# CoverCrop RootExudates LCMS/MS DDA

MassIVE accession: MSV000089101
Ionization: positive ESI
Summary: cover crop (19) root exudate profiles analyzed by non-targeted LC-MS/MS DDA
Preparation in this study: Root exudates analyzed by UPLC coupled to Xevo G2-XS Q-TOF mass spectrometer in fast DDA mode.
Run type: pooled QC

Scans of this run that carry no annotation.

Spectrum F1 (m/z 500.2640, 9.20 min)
[161.130]=40,[179.182]=32,[224.970]=68,[239.090]=37,[290.145]=36,[292.237]=45,[298.113]=33,[299.129]=32,[306.227]=33,[309.205]=84,[333.140]=39,[377.190]=71,[428.245]=33,[429.310]=80,[438.287]=36,[440.296]=37,[441.181]=35,[441.259]=55,[451.263]=33,[459.238]=100,[460.201]=51,[478.770]=35

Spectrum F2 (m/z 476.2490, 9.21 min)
[146.001]=3,[194.998]=7,[313.274]=15,[353.141]=4,[353.266]=5,[404.273]=4,[415.219]=13,[433.231]=100,[434.237]=16

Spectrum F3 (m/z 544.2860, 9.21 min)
[67.054]=42,[146.095]=57,[257.121]=53,[265.115]=73,[284.180]=39,[289.081]=38,[294.134]=51,[295.114]=37,[349.183]=67,[351.175]=71,[362.829]=46,[363.197]=42,[369.248]=46,[372.027]=51,[393.375]=35,[405.235]=51,[457.214]=39,[462.251]=38,[463.152]=38,[487.234]=38,[509.345]=65,[544.282]=100

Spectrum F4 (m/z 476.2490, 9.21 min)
[195.006]=9,[313.273]=16,[353.127]=4,[415.216]=10,[415.235]=4,[416.222]=5,[433.235]=100,[434.162]=4,[434.234]=11,[434.254]=6,[459.235]=3

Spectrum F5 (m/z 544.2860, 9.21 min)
[125.061]=29,[163.098]=31,[164.933]=28,[193.022]=34,[196.110]=30,[197.117]=28,[201.168]=36,[304.207]=100,[313.092]=30,[337.127]=31,[357.152]=31,[357.206]=72,[360.184]=28,[363.180]=52,[400.147]=82,[409.228]=29,[424.814]=37,[485.336]=30,[494.182]=36,[499.272]=74,[524.536]=34,[535.320]=30

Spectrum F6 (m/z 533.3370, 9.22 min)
[133.088]=55,[167.085]=42,[201.153]=36,[235.152]=75,[262.196]=37,[297.227]=39,[339.220]=36,[342.088]=36,[361.069]=42,[361.216]=75,[387.250]=37,[401.281]=45,[405.777]=41,[407.320]=41,[410.137]=100,[411.137]=44,[452.211]=70,[453.159]=42,[467.320]=58,[492.028]=50,[497.328]=45,[516.435]=39

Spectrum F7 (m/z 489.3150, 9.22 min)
[257.062]=5,[362.198]=3,[366.146]=3,[367.098]=18,[367.118]=12,[407.130]=25,[408.131]=100,[411.321]=7,[411.340]=8,[426.139]=6,[429.343]=12,[471.262]=3

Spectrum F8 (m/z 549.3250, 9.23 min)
[127.072]=76,[153.081]=76,[165.063]=61,[209.150]=80,[211.116]=74,[217.086]=76,[227.203]=59,[264.140]=63,[279.090]=72,[322.051]=61,[351.145]=87,[369.185]=100,[390.286]=72,[446.043]=63,[450.226]=91,[463.273]=65,[467.189]=63,[473.265]=67,[496.757]=63,[507.322]=70,[509.175]=63,[539.427]=78

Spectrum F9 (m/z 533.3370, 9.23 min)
[95.085]=24,[102.905]=35,[103.042]=25,[112.048]=23,[128.068]=24,[147.121]=22,[168.962]=35,[221.058]=35,[228.152]=26,[232.173]=35,[369.151]=28,[403.108]=37,[407.677]=31,[410.117]=100,[410.150]=90,[411.135]=41,[411.154]=25,[418.232]=25,[451.236]=31,[462.320]=28,[476.357]=28,[497.301]=25

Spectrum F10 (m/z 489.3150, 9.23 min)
[302.156]=5,[339.088]=7,[365.092]=6,[366.106]=10,[366.158]=5,[367.103]=25,[407.126]=11,[407.146]=6,[408.129]=100,[409.133]=4,[411.338]=3,[429.339]=5,[429.354]=4,[471.376]=4

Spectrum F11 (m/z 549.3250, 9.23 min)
[83.088]=62,[84.083]=56,[99.103]=54,[139.088]=54,[155.001]=54,[164.917]=69,[205.087]=58,[233.157]=54,[296.211]=75,[337.158]=54,[349.223]=60,[376.176]=58,[447.846]=54,[459.310]=69,[461.341]=58,[466.730]=62,[468.212]=69,[469.318]=75,[484.362]=100,[493.227]=75,[509.259]=79,[533.154]=62

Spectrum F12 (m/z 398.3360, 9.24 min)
[309.279]=68,[310.283]=10,[310.309]=10,[357.146]=100,[358.152]=21
